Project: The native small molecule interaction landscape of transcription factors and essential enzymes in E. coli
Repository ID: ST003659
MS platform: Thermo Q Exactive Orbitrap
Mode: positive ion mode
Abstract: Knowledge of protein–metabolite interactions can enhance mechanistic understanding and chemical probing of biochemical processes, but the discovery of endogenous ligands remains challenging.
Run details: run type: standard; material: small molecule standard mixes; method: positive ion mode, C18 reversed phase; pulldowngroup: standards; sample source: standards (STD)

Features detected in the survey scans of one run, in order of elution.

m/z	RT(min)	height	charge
223.205	8.47	4.2e4	-
758.222	8.49	2.1e5	1
945.046	8.49	3.8e4	-
814.603	8.51	6.4e4	-
299.061	8.51	4.8e4	-
283.115	8.51	4.6e4	-
932.033	8.51	3.7e4	-
681.444	8.53	2.1e5	-
209.190	8.53	5.2e4	-
258.279	8.53	4.3e4	-
355.272	8.53	3.8e4	-
921.970	8.53	3.7e4	-
279.120	8.54	4.2e4	-
158.964	8.58	1.7e5	-
193.131	8.58	7.7e4	-
267.231	8.61	6.2e4	-
445.119	8.61	4.0e4	-
722.648	8.63	1.2e5	-
193.159	8.63	5.7e4	-
621.628	8.63	4.6e4	-
169.122	8.63	4.5e4	-
224.985	8.63	4.5e4	-
283.225	8.63	4.1e4	-
332.322	8.63	3.8e4	-
575.489	8.65	1.5e5	-
537.203	8.65	1.1e5	-
181.086	8.65	6.9e4	-
489.313	8.65	5.1e4	-
191.179	8.65	4.7e4	-
167.143	8.65	4.4e4	-
177.127	8.65	4.2e4	-
185.153	8.65	4.2e4	-
299.305	8.66	1.7e5	-
632.456	8.66	1.7e5	1
254.247	8.66	1.1e5	-
665.487	8.66	1.0e5	-
627.429	8.66	9.5e4	-
270.315	8.66	5.7e4	-
265.216	8.66	5.2e4	-
163.075	8.66	4.7e4	-
593.546	8.66	4.6e4	-
782.643	8.66	4.6e4	-
543.542	8.68	1.1e5	-
537.872	8.68	1.1e5	-
622.625	8.68	8.3e4	-
768.634	8.68	7.5e4	-
551.515	8.68	7.0e4	-
535.520	8.68	6.7e4	-
687.625	8.68	6.6e4	-
221.153	8.68	6.2e4	-
272.951	8.68	5.6e4	-
318.957	8.68	5.5e4	-
309.240	8.68	4.8e4	-
161.096	8.68	4.0e4	-
179.143	8.68	4.0e4	-
286.931	8.70	6.0e4	-
183.138	8.70	5.1e4	-
207.174	8.70	4.9e4	-
293.246	8.70	4.7e4	-
397.183	8.70	4.7e4	-
329.157	8.70	4.2e4	-
324.279	8.71	4.2e4	-
644.494	8.73	5.1e4	-
253.252	8.73	4.1e4	-
155.106	8.73	4.0e4	-
395.388	8.75	5.1e4	-
284.331	8.75	4.9e4	-
327.307	8.76	4.3e4	-
497.423	8.76	4.1e4	-
299.258	8.78	4.2e4	-
499.827	8.78	4.2e4	-
523.470	8.80	6.4e4	-
250.188	8.80	5.5e4	-
515.413	8.82	9.6e4	-
513.233	8.82	5.4e4	-
394.353	8.82	5.3e4	-
444.337	8.82	4.3e4	-
339.142	8.82	4.2e4	-
625.237	8.82	3.9e4	-
273.109	8.82	3.7e4	-
481.474	8.82	3.6e4	-
335.125	8.83	4.4e4	-
160.953	8.83	3.8e4	-
299.147	8.83	3.5e4	-
239.200	8.87	5.8e4	-
585.533	8.88	1.1e5	-
395.295	8.88	5.3e4	-
513.419	8.88	4.4e4	-
288.253	8.88	3.8e4	-
549.536	8.90	7.3e4	-
264.873	8.90	4.6e4	-
318.957	8.90	4.2e4	-
528.499	8.92	9.4e4	-
347.183	8.94	4.9e4	-
832.241	8.95	9.2e4	1
257.151	8.95	4.0e4	-
772.274	8.97	1.0e5	1
481.891	8.97	3.7e4	-
197.118	8.99	3.7e4	-
179.143	9.01	3.5e4	-
